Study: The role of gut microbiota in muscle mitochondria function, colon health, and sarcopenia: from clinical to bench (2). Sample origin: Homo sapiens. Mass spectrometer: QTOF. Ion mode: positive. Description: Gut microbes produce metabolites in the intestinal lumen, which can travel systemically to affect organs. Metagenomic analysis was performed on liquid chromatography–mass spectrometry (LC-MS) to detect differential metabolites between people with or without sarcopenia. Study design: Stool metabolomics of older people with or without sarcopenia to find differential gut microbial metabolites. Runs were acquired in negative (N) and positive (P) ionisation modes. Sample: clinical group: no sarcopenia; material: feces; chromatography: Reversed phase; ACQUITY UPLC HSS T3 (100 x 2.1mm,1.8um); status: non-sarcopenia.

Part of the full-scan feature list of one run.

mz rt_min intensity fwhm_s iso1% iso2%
134.060 4.07 5.4e2 2 - -
349.117 4.07 4.8e2 2 - -
160.076 4.07 4.5e2 3 - -
564.820 4.07 4.1e2 3 - -
562.342 4.07 4.1e2 3 - -
77.039 4.07 3.8e2 4 - -
449.101 4.07 3.8e2 2 - -
244.028 4.08 9.7e2 3 - -
443.272 4.08 5.3e2 2 - -
333.124 4.08 5.1e2 2 - -
445.750 4.09 4.7e2 2 - -
275.118 4.09 3.3e2 3 - -
355.172 4.09 3.1e2 11 - -
269.137 4.10 5.7e2 5 - -
868.507 4.10 5.5e2 2 - -
343.166 4.10 4.4e2 2 - -
124.075 4.10 3.9e2 5 - -
388.186 4.10 3.5e2 5 - -
109.101 4.11 6.9e2 3 - -
193.122 4.11 5.5e2 6 - -
328.190 4.11 5.1e2 2 - -
341.193 4.11 3.3e2 12 - -
586.833 4.12 5.2e2 4 - -
183.085 4.12 3.9e2 5 - -
255.159 4.12 6.8e2 28 - -
584.355 4.12 5.9e2 4 53 -
295.152 4.13 9.8e2 33 - -
423.275 4.13 5.3e2 2 - -
375.130 4.14 1.0e3 5 - -
828.513 4.14 6.1e2 2 - -
695.324 4.14 6.0e2 3 - -
136.075 4.14 5.9e2 5 - -
381.188 4.14 3.6e2 12 - -
299.184 4.15 3.6e2 4 - -
491.273 4.16 4.7e2 2 - -
325.077 4.16 4.7e2 2 - -
214.987 4.16 3.8e2 5 - -
217.105 4.16 3.3e2 4 - -
286.074 4.17 4.7e2 3 - -
383.204 4.17 4.2e2 9 - -
313.164 4.17 3.7e2 4 - -
309.168 4.17 3.7e2 17 - -
608.846 4.17 6.2e2 4 88 -
409.159 4.17 3.8e2 2 - -
606.368 4.18 7.9e2 5 57 -
279.158 4.18 5.7e2 39 - -
321.168 4.18 4.5e2 47 - -
332.206 4.18 2.8e2 4 - -
392.243 4.19 7.4e2 4 - -
175.028 4.19 4.0e2 9 - -
445.289 4.20 5.5e2 2 - -
314.195 4.20 2.8e2 7 - -
227.127 4.22 4.8e2 35 - -
168.103 4.22 4.1e2 5 - -
277.141 4.22 3.6e2 13 - -
293.136 4.23 6.2e2 32 - -
253.180 4.23 5.5e2 4 - -
237.148 4.24 7.6e2 30 - -
262.981 4.25 3.9e2 9 - -
219.138 4.25 3.5e2 3 - -
157.974 4.25 2.9e2 7 - -
177.948 4.25 2.7e2 4 - -
467.301 4.26 4.7e2 2 - -
635.305 4.26 3.6e2 5 - -
213.148 4.26 3.5e2 17 - -
288.176 4.26 3.0e2 3 - -
652.873 4.26 1.1e3 4 72 -
183.102 4.26 6.1e2 3 - -
195.137 4.26 5.6e2 15 - -
355.172 4.26 4.1e2 4 - -
223.095 4.26 3.3e2 2 - -
198.113 4.27 9.8e2 2 - -
334.165 4.27 7.7e2 3 - -
353.168 4.27 6.2e2 5 - -
267.158 4.27 3.7e2 6 - -
365.193 4.27 3.3e2 7 - -
325.199 4.27 3.1e2 6 - -
319.161 4.28 4.8e2 15 - -
394.258 4.29 5.1e2 3 - -
263.115 4.29 5.0e2 2 - -
337.163 4.29 4.9e2 9 - -
373.173 4.29 3.9e2 2 - -
230.073 4.30 1.0e3 3 - -
130.159 4.30 3.6e2 14 - -
674.886 4.31 9.8e2 5 78 -
677.362 4.31 4.4e2 2 - -
489.314 4.31 3.8e2 2 - -
101.096 4.33 8.0e2 5 - -
312.145 4.33 6.8e2 3 - -
333.073 4.33 4.2e2 2 - -
301.105 4.33 3.9e2 2 - -
405.245 4.34 4.4e2 5 - -
699.375 4.34 3.0e2 2 - -
264.076 4.35 4.9e2 6 - -
381.191 4.35 3.0e2 6 - -
201.088 4.36 5.9e2 8 - -
145.018 4.36 3.4e2 3 - -
83.086 4.36 7.0e2 6 - -
283.083 4.36 3.8e2 2 - -
343.103 4.36 3.7e2 6 - -
57.071 4.37 4.9e2 8 - -
245.124 4.37 4.0e2 5 - -
718.911 4.38 1.0e3 4 71 -
182.081 4.38 9.5e2 3 - -
164.070 4.38 5.5e2 5 - -
55.055 4.38 5.1e2 9 - -
721.388 4.39 3.0e2 2 - -
375.128 4.39 2.9e2 2 - -
383.203 4.39 2.9e2 6 - -
448.341 4.41 9.8e2 3 - -
323.187 4.41 3.2e2 6 - -
470.263 4.41 5.2e2 3 - -
408.273 4.41 5.1e2 2 - -
302.987 4.41 5.0e2 2 - -
263.125 4.41 3.2e2 3 - -
179.106 4.41 3.1e2 3 - -
740.924 4.42 9.9e2 4 68 -
609.325 4.42 5.5e2 4 - -
241.144 4.43 4.2e2 6 - -
261.147 4.43 3.8e2 3 - -
361.172 4.44 6.3e2 3 - -
582.272 4.44 3.5e2 2 - -
365.196 4.44 3.5e2 8 - -
193.122 4.44 2.8e2 2 - -
309.167 4.45 4.5e2 15 - -
195.138 4.45 4.4e2 4 - -
69.995 4.45 4.0e2 5 - -
339.184 4.45 3.6e2 7 - -
99.044 4.45 2.6e2 3 - -
760.460 4.46 9.1e2 4 83 -
762.938 4.46 8.0e2 4 73 -
555.353 4.47 4.5e2 2 - -
282.212 4.47 3.3e2 2 - -
163.093 4.48 1.0e3 3 - -
162.087 4.48 7.0e2 3 - -
472.292 4.48 6.6e2 2 - -
495.281 4.48 6.6e2 2 - -
135.098 4.48 6.0e2 3 - -
134.091 4.48 4.8e2 2 - -
102.969 4.48 3.1e2 24 - -
355.165 4.48 2.8e2 5 - -
784.951 4.49 7.0e2 3 61 -
258.129 4.49 4.3e2 2 - -
782.472 4.50 9.3e2 3 58 -
306.264 4.50 7.0e2 2 - -
304.120 4.50 5.1e2 3 - -
210.112 4.51 9.7e2 9 - -
406.258 4.51 8.0e2 4 - -
282.139 4.51 6.2e2 3 - -
333.181 4.51 9.1e2 8 - -
146.060 4.51 6.7e2 3 - -
225.148 4.51 4.6e2 15 - -
175.028 4.51 2.8e2 7 - -
107.967 4.51 2.8e2 5 - -
284.119 4.51 2.7e2 3 - -
265.141 4.52 4.2e2 11 - -
607.311 4.53 8.7e2 9 46 -
373.173 4.53 6.6e2 11 - -
804.486 4.53 5.2e2 4 75 -
806.963 4.53 5.0e2 3 69 -
214.107 4.53 4.1e2 4 - -
263.125 4.53 3.2e2 6 - -
262.981 4.53 3.1e2 14 - -
338.967 4.54 4.1e2 6 - -
95.085 4.54 4.0e2 8 - -
95.049 4.54 3.6e2 2 - -
241.143 4.54 3.5e2 10 - -
199.133 4.54 3.5e2 4 - -
307.152 4.54 3.4e2 16 - -
291.195 4.54 3.3e2 4 - -
352.195 4.54 3.3e2 4 - -
367.209 4.55 8.3e2 10 - -
332.206 4.55 4.0e2 16 - -
123.081 4.55 3.9e2 10 - -
365.193 4.55 3.7e2 10 - -
309.206 4.56 8.1e2 11 - -
235.132 4.56 6.5e2 12 - -
251.126 4.56 5.4e2 12 - -
99.044 4.56 4.1e2 8 - -
127.076 4.56 3.9e2 10 - -
339.178 4.56 3.8e2 12 - -
828.976 4.56 3.1e2 3 - -
488.263 4.56 5.2e2 2 - -
213.149 4.56 4.2e2 12 - -
197.153 4.56 3.9e2 7 - -
826.498 4.56 3.8e2 2 - -
267.158 4.56 3.6e2 9 - -
294.137 4.56 3.1e2 3 - -
193.122 4.56 2.9e2 5 - -
277.138 4.57 4.2e2 6 - -
323.184 4.57 4.1e2 10 - -
167.106 4.57 2.7e2 9 - -
639.301 4.58 7.0e2 9 48 -
224.091 4.58 6.2e2 4 - -
371.158 4.58 4.4e2 4 - -
305.184 4.58 3.0e2 3 - -
355.169 4.58 2.7e2 7 - -
384.082 4.60 8.1e2 3 - -
257.009 4.60 5.0e2 3 - -
113.060 4.60 3.9e2 9 - -
